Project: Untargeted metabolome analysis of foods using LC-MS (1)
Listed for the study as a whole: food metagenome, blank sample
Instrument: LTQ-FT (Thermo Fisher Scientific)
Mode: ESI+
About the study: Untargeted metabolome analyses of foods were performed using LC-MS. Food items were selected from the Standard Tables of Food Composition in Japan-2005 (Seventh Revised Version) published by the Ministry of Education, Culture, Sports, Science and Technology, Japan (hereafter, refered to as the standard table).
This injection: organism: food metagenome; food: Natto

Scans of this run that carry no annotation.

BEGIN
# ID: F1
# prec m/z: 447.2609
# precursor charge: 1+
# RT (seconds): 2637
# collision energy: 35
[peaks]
169.039 6; 203.189 11; 217.072 23; 229.216 8; 245.118 66; 263.086 8; 282.187 5; 300.171 46; 316.095 100; 332.167 10;
334.231 9; 400.837 5; 401.439 20; 429.403 18
END

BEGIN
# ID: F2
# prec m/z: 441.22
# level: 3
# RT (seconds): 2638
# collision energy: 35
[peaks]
184.938 5; 211.074 7; 213.083 27; 229.156 28; 294.308 7; 312.168 15; 324.122 8; 328.054 19; 342.133 40; 370.142 5;
378.194 5; 395.140 9; 413.250 100; 423.134 18
END

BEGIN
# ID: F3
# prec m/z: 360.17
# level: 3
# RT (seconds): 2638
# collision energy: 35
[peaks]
201.131 10; 229.076 100; 261.123 3; 342.241 9
END

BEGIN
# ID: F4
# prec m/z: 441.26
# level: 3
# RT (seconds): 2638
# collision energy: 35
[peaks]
185.174 6; 213.006 30; 229.093 28; 267.244 7; 294.298 7; 312.104 21; 324.139 8; 328.061 26; 342.151 54; 370.168 9;
378.206 13; 395.219 7; 413.224 100; 423.289 18
END

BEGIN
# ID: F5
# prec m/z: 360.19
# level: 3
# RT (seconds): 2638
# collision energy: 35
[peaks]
201.066 10; 229.082 100; 261.124 4; 342.146 6
END

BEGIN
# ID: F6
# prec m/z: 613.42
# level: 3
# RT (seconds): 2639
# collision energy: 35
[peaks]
367.151 3; 465.329 3; 482.293 20; 500.248 15; 506.260 3; 524.422 14; 549.256 11; 550.349 4; 567.411 9; 568.528 2;
577.337 34; 585.371 14; 595.322 100; 596.470 3
END

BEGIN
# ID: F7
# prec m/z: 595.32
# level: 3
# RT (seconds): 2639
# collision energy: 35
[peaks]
369.185 3; 395.060 4; 454.304 8; 465.149 7; 478.292 4; 482.187 49; 506.335 8; 523.705 3; 532.250 3; 549.298 34;
567.369 13; 577.263 100; 578.265 6
END

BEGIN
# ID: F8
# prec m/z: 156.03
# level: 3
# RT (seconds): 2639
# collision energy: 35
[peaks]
69.016 3; 69.878 10; 83.776 2; 84.968 3; 85.971 4; 87.996 100; 95.976 4; 99.929 5; 128.143 6; 136.022 27;
138.078 53
END

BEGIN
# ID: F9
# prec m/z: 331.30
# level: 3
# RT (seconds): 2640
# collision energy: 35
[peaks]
125.078 3; 138.086 5; 174.296 3; 182.185 4; 231.914 6; 257.441 5; 285.010 4; 290.202 5; 303.299 100; 313.302 2
END

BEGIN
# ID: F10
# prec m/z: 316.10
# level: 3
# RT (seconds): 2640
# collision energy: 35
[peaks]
120.081 2; 124.827 2; 169.007 14; 217.017 4; 245.166 100; 247.169 10; 270.030 3; 271.263 7; 287.879 4; 299.231 3
END

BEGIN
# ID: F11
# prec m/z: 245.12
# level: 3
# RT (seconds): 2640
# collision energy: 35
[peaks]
119.972 2; 126.112 2; 217.031 100
END

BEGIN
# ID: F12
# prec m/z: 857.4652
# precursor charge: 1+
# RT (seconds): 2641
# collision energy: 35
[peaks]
358.259 3; 482.157 16; 500.239 15; 524.380 5; 544.393 4; 549.298 11; 567.291 4; 568.323 3; 577.306 24; 585.491 14;
595.285 51; 613.290 100; 657.366 4; 839.591 3
END

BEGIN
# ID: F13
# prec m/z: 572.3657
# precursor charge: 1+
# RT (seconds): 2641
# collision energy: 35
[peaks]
213.059 9; 229.099 20; 243.149 11; 261.184 12; 312.092 19; 342.157 6; 360.219 48; 361.293 6; 413.239 10; 441.239 100;
442.303 22; 526.283 6; 554.320 39; 555.432 10
END

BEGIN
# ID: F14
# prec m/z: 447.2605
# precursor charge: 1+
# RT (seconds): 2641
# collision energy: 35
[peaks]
169.007 7; 203.119 12; 217.086 22; 229.096 33; 245.040 67; 263.116 7; 282.231 7; 300.220 55; 316.072 100; 332.149 7;
334.185 15; 401.188 25; 429.365 21; 437.146 6
END

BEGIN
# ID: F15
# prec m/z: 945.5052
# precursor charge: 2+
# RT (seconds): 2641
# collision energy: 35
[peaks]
764.154 9; 828.698 11; 851.470 100; 853.454 14; 926.501 11; 964.631 14; 1021.507 18; 1022.560 12; 1035.562 15; 1039.595 25;
1149.587 24; 1262.572 18; 1462.697 12; 1881.167 9
END

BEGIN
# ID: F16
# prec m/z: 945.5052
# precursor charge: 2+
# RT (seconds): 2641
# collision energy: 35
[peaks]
851.503 100; 852.490 35; 853.724 20; 964.537 14; 1021.547 15; 1022.498 18; 1035.601 14; 1039.460 30; 1149.629 24; 1150.657 16;
1262.682 11; 1375.735 8; 1462.671 9; 1463.846 9
END

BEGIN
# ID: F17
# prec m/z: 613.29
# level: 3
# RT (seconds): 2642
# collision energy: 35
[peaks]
314.373 2; 367.278 2; 454.083 3; 465.261 3; 482.241 25; 500.283 15; 506.226 5; 524.417 14; 549.310 12; 550.251 3;
567.437 7; 577.258 30; 585.379 15; 595.323 100
END

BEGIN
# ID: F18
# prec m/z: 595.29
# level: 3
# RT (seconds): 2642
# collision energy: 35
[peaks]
279.081 3; 296.123 2; 395.282 2; 464.516 4; 480.403 3; 482.229 45; 506.395 10; 523.712 2; 524.367 2; 532.118 4;
549.314 41; 567.444 11; 577.324 100; 578.215 3
END

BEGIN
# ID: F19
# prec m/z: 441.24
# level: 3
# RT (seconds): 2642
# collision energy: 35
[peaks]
185.011 8; 211.099 10; 212.968 26; 229.131 32; 294.302 6; 312.131 27; 324.187 7; 328.086 27; 342.208 63; 370.298 8;
378.104 14; 395.250 13; 413.221 100; 423.160 22
END

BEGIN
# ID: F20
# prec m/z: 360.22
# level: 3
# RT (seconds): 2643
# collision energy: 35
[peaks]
200.948 9; 229.036 100; 261.181 3; 342.166 4
END

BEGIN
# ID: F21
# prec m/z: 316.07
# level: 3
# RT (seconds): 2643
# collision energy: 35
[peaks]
169.038 13; 216.817 6; 218.818 3; 245.152 100; 247.152 24; 270.080 5; 287.945 5; 298.170 4; 299.118 5
END

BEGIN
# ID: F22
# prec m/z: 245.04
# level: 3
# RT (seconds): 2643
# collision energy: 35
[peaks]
98.105 3; 217.176 100; 227.159 2
END

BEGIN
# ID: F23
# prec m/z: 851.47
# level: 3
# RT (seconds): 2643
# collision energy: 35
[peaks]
267.397 14; 356.151 11; 455.361 12; 470.377 11; 566.278 25; 567.843 10; 568.461 31; 607.453 11; 625.563 11; 678.522 33;
696.426 100; 815.385 16; 833.402 52; 834.438 21
END

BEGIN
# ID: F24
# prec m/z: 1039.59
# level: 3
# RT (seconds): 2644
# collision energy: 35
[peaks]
525.602 29; 579.516 23; 677.674 28; 692.348 36; 777.573 27; 795.739 46; 820.221 36; 837.485 40; 893.564 30; 927.055 28;
1004.910 28; 1011.873 28; 1021.512 100; 1022.332 91
END

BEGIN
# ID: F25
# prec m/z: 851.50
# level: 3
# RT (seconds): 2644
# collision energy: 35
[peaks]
267.212 14; 356.165 15; 397.409 22; 455.257 43; 566.293 16; 568.283 76; 625.414 33; 678.265 19; 696.357 100; 714.526 22;
789.572 19; 815.581 31; 833.523 95; 834.537 18
END

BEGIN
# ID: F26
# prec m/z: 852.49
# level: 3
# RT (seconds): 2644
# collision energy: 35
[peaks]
456.310 19; 481.250 16; 555.433 32; 566.216 19; 569.380 30; 585.188 17; 625.568 22; 678.487 24; 696.308 41; 697.268 83;
715.574 24; 815.383 15; 834.432 100; 835.461 19
END

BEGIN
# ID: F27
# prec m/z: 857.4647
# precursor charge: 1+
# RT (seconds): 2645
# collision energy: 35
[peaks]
482.169 23; 500.204 14; 524.420 6; 532.271 4; 544.174 5; 549.311 16; 568.438 4; 577.315 22; 585.275 19; 595.348 61;
612.816 13; 613.463 100; 657.465 4; 839.616 5
END

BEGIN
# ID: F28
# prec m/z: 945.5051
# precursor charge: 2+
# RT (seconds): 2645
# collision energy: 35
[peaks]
851.467 100; 852.506 29; 853.667 20; 964.518 14; 1021.549 17; 1022.532 15; 1035.549 15; 1039.555 27; 1040.493 10; 1149.635 22;
1150.645 9; 1262.682 12; 1263.820 9; 1462.729 9
END

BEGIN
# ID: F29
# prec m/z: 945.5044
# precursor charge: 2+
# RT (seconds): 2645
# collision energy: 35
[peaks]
828.642 10; 851.460 100; 853.541 14; 926.502 10; 964.527 14; 1004.519 7; 1021.556 23; 1022.562 13; 1035.570 10; 1039.573 18;
1149.571 20; 1262.717 12; 1375.776 9; 1462.882 15
END

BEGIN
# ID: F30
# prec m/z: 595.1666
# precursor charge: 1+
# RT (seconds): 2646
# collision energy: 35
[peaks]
263.184 3; 271.152 100; 313.217 10; 367.079 6; 394.137 3; 415.067 9; 433.112 27; 463.250 4; 477.128 3; 489.246 3;
505.153 4; 576.229 9; 577.254 7; 585.501 3
END

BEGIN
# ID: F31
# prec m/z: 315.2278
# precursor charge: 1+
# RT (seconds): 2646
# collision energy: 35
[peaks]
156.063 100; 269.123 7; 297.324 5
END

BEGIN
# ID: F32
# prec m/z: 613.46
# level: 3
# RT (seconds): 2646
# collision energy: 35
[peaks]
227.141 3; 314.218 6; 410.920 3; 413.349 6; 464.550 6; 482.232 29; 500.197 7; 524.373 26; 549.260 17; 550.167 5;
567.562 8; 577.340 47; 585.334 33; 595.280 100
END

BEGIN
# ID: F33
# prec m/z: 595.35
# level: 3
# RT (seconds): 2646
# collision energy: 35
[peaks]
251.318 3; 296.180 2; 462.967 3; 464.278 3; 478.293 3; 482.268 53; 506.314 8; 523.537 3; 549.312 28; 560.118 11;
567.381 16; 576.843 19; 577.490 100; 578.585 7
END

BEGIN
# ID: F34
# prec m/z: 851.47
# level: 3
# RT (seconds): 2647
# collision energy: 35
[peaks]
356.339 6; 397.450 8; 455.263 11; 467.066 7; 540.552 7; 566.205 16; 568.285 22; 625.557 15; 678.471 14; 696.430 100;
714.526 6; 815.634 15; 833.460 49; 834.370 20
END

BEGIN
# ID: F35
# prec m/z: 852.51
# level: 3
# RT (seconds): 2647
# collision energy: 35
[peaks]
250.253 17; 398.122 17; 456.238 29; 551.538 19; 566.111 20; 568.327 27; 569.010 25; 678.436 36; 679.480 18; 696.517 53;
697.471 48; 816.632 27; 834.165 100; 835.156 50
END

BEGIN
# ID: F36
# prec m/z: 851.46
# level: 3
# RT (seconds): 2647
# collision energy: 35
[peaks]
356.434 11; 455.313 33; 520.496 11; 540.327 35; 566.197 19; 568.361 13; 625.250 13; 678.469 12; 696.365 100; 714.442 16;
805.607 12; 815.568 17; 833.355 52; 834.428 38
END

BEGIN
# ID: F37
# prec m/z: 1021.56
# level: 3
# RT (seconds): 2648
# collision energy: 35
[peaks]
481.447 15; 505.330 26; 709.319 13; 735.201 21; 794.324 18; 823.763 17; 858.532 13; 874.095 16; 875.354 12; 891.404 28;
976.195 14; 986.452 19; 1003.572 91; 1004.667 100
END

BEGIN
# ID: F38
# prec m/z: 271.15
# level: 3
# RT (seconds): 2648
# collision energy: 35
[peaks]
110.789 11; 145.096 8; 147.231 6; 149.063 50; 152.928 35; 186.854 7; 215.131 100; 226.399 18; 243.292 10; 253.019 36
END

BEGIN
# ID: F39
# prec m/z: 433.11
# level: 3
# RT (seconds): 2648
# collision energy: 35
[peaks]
172.321 5; 192.057 5; 271.158 97; 294.993 9; 313.245 47; 337.038 16; 337.653 2; 367.195 35; 379.135 21; 388.340 4;
396.922 9; 397.524 2; 415.140 100
END

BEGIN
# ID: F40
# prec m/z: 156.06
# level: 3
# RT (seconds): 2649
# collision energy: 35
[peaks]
69.928 9; 72.011 6; 81.897 12; 85.998 5; 88.018 3; 95.919 8; 99.999 100; 109.092 2; 114.000 17; 121.009 6;
127.997 18; 137.984 49; 138.856 2
END

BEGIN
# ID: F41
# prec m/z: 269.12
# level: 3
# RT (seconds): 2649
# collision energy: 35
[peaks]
140.174 8; 156.157 100; 224.265 2; 251.325 16; 252.210 12
END

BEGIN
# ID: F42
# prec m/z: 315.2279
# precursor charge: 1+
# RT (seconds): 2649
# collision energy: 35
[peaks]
156.014 100; 269.089 7; 297.194 5
END

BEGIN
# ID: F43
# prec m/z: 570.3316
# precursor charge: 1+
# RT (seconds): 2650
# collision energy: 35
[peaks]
183.053 3; 211.062 15; 326.176 62; 335.152 3; 336.219 4; 342.155 3; 364.254 3; 365.187 5; 427.282 11; 447.868 9;
448.532 4; 455.172 100; 487.417 5; 552.262 4
END

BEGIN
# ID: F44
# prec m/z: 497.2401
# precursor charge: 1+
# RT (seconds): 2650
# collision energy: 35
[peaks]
217.165 18; 235.113 13; 245.061 48; 253.114 7; 332.211 36; 350.330 2; 381.765 2; 382.386 3; 400.257 6; 410.338 6;
461.317 4; 479.348 100
END

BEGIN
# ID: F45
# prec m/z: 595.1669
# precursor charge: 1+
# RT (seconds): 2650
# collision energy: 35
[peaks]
271.046 100; 313.193 20; 316.073 9; 367.177 11; 394.247 12; 415.145 35; 429.177 15; 433.137 47; 463.246 24; 489.034 9;
558.377 9; 576.324 24; 577.294 24; 585.641 10
END

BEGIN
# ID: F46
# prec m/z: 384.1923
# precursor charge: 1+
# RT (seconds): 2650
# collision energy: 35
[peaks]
119.980 3; 166.021 4; 191.001 21; 219.005 100; 366.112 3
END

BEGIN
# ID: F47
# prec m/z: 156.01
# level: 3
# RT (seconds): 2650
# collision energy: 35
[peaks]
69.981 8; 72.008 5; 81.884 10; 85.977 2; 88.008 3; 95.966 7; 99.928 100; 114.000 8; 121.038 3; 128.030 16;
138.061 44; 138.887 4
END

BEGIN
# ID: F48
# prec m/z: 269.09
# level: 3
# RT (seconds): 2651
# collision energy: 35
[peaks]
94.849 3; 138.037 6; 154.069 9; 155.108 8; 156.071 100; 156.783 6; 183.309 12; 208.459 5; 223.399 8; 225.439 7;
251.262 4; 252.193 3
END

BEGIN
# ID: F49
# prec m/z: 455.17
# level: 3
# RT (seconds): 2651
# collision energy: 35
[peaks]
211.085 6; 244.996 3; 313.099 3; 324.197 50; 342.109 21; 370.373 2; 379.316 20; 386.377 3; 427.262 100; 437.190 3
END

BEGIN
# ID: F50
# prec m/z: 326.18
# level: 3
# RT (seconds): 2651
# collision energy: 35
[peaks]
115.893 3; 183.094 9; 211.078 100
END

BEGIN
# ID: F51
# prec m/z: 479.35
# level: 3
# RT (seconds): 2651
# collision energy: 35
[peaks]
206.067 5; 207.229 10; 217.225 4; 235.147 100; 245.112 11; 332.232 7; 360.144 11; 382.301 22; 410.327 27; 433.353 4;
461.318 9; 462.606 2
END

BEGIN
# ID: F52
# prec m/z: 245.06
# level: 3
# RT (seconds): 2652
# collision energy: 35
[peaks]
217.085 100
END

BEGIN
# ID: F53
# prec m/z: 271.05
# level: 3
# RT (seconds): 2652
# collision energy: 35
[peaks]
91.147 3; 121.157 7; 149.050 17; 153.015 53; 197.065 7; 200.970 4; 215.114 100; 225.128 10; 237.253 5; 243.061 46;
252.967 23
END

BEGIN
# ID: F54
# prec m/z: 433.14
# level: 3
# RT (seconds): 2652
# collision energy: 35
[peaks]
119.231 4; 271.143 100; 283.524 5; 313.218 5; 337.236 26; 367.126 28; 379.184 14; 397.142 19; 415.151 78
END

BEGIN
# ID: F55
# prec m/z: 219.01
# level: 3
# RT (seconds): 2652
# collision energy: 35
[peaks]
191.024 100
END

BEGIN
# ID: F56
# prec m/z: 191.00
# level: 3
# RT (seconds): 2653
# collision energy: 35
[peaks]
120.014 100
END

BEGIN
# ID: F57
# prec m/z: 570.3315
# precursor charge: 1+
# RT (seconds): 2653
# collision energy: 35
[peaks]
183.184 4; 211.098 17; 245.001 2; 316.246 2; 326.170 59; 335.160 3; 342.116 3; 365.270 3; 427.292 13; 448.025 13;
455.274 100; 478.366 2; 552.402 4
END

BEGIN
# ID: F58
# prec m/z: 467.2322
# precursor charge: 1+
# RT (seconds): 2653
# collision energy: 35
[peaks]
207.133 7; 233.102 26; 261.048 100; 318.221 20; 354.172 10; 373.258 3; 420.999 4; 449.294 17
END

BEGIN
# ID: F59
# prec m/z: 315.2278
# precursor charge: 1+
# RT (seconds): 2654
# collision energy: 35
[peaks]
156.048 100; 269.150 5; 297.281 4
END

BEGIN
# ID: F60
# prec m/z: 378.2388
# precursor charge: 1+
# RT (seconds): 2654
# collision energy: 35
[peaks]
185.145 12; 213.004 71; 219.115 11; 233.089 4; 246.024 2; 247.031 100; 261.081 32; 360.213 7
END

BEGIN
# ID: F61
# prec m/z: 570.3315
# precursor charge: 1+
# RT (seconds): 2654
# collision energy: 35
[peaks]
183.085 3; 211.057 17; 212.150 3; 326.169 67; 327.294 9; 342.021 2; 427.186 10; 428.233 3; 448.328 5; 455.156 100;
456.234 23; 552.317 2
END

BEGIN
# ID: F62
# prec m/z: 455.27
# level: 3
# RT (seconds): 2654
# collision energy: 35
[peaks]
211.016 9; 245.005 4; 313.214 4; 324.156 44; 342.172 20; 379.257 23; 427.292 100; 437.175 3
END

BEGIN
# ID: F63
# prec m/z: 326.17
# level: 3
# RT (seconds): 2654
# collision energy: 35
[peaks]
116.027 3; 183.142 9; 211.069 100
END

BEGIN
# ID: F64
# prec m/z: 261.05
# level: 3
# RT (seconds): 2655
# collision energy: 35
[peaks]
233.095 100
END

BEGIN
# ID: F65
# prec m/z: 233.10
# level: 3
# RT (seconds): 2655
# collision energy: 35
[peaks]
85.959 42; 119.946 100; 204.724 8
END

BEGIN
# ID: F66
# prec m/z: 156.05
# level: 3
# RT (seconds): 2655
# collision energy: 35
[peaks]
69.992 8; 71.973 5; 81.972 8; 86.120 2; 88.075 3; 95.890 10; 99.952 100; 110.911 2; 114.063 11; 121.056 7;
128.112 15; 138.047 51; 139.008 4
END

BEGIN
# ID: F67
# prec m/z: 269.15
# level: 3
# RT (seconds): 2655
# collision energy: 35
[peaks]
140.121 3; 156.118 100; 202.053 4; 251.289 17
END

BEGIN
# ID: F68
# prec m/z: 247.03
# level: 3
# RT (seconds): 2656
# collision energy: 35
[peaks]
219.114 100
END

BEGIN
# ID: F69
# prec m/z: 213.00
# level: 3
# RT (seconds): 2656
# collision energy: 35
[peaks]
185.104 100
END

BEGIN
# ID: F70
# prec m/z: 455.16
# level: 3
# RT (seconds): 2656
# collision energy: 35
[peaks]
183.133 3; 210.987 9; 244.878 4; 313.177 3; 324.260 59; 342.237 23; 370.265 3; 379.284 24; 426.721 7; 427.343 100;
437.252 4
END

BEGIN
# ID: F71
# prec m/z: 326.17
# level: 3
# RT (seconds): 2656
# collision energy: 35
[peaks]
183.129 6; 210.992 100
END

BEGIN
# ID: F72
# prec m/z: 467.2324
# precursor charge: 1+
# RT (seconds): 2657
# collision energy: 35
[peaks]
207.084 5; 233.070 29; 261.123 100; 318.135 23; 354.161 10; 373.226 3; 421.130 3; 449.166 15
END

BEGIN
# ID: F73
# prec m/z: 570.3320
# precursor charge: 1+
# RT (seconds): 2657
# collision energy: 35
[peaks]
183.141 4; 211.072 19; 245.159 2; 317.240 3; 324.261 2; 326.159 62; 335.224 2; 342.104 5; 354.294 2; 364.188 3;
365.244 4; 427.152 15; 447.829 3; 455.202 100
END

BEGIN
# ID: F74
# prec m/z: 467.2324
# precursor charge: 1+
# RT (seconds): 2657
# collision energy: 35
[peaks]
207.107 8; 233.108 27; 234.133 15; 261.061 100; 262.127 52; 318.157 19; 319.141 12; 354.170 9; 355.232 6; 373.148 2;
374.196 3; 422.228 3; 449.151 9; 450.257 12
END

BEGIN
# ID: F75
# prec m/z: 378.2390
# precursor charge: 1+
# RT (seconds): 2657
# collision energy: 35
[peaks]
185.074 17; 213.108 100; 219.150 3; 247.146 17; 261.056 10; 360.099 3
END

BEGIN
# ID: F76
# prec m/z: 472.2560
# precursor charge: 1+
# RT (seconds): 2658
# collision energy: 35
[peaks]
227.843 2; 229.139 100; 286.144 5; 341.197 20; 426.246 14; 427.262 7; 454.200 28; 455.363 33
END

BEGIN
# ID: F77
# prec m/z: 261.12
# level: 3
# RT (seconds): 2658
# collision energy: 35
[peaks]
233.100 100
END

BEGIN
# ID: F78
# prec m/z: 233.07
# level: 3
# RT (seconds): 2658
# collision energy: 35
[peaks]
85.966 30; 120.013 100
END

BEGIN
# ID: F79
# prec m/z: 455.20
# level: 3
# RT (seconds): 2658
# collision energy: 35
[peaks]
211.087 9; 245.104 3; 313.176 5; 324.217 47; 342.169 20; 370.268 2; 379.268 20; 386.331 2; 427.331 100; 437.285 3
END

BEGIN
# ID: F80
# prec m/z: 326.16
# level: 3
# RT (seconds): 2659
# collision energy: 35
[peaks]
115.996 3; 183.091 7; 211.018 100
END

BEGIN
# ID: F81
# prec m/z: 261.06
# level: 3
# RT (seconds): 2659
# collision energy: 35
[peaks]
233.148 100
END

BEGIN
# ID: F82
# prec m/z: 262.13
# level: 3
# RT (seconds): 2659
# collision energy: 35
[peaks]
233.340 15; 234.190 100
END

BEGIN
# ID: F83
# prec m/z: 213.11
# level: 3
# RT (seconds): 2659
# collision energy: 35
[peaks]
185.028 100
END

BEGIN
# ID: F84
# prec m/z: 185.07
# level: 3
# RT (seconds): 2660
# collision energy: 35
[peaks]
71.943 19; 86.016 100; 100.275 3; 114.164 5; 126.361 4; 154.555 3; 156.738 24
END

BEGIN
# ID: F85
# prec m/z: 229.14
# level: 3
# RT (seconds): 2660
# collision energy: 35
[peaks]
68.036 5; 69.977 100; 115.947 2; 183.061 94; 211.010 28
END

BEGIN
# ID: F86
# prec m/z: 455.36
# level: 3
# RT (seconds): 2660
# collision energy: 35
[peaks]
183.110 3; 195.278 3; 198.886 11; 227.084 59; 229.174 80; 241.069 3; 245.150 3; 313.577 3; 324.152 18; 342.073 100;
408.750 3; 409.426 13; 427.183 36; 437.295 21
END

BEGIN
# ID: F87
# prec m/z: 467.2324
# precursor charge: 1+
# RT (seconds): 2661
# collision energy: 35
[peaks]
207.029 7; 233.091 30; 261.126 100; 318.136 23; 354.123 10; 373.230 5; 421.143 5; 449.235 15
END

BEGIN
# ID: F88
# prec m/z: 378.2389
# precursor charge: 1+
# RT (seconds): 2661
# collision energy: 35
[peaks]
165.994 2; 185.016 18; 213.011 100; 247.098 4; 261.170 4; 360.134 2
END

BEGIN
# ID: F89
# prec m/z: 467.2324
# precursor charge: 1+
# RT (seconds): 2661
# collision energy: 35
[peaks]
206.986 8; 233.109 26; 234.141 10; 261.062 100; 262.125 42; 318.144 20; 319.224 9; 354.158 7; 355.270 5; 373.176 3;
421.165 3; 422.213 2; 449.203 11; 450.249 9
END

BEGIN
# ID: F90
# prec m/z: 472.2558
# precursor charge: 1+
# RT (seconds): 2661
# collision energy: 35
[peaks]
228.107 2; 229.226 100; 286.258 3; 341.215 16; 426.272 10; 427.325 7; 454.266 22; 455.367 34
END

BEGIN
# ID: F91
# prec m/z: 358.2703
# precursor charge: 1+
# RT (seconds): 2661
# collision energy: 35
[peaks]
199.175 12; 227.000 100; 340.176 3
END
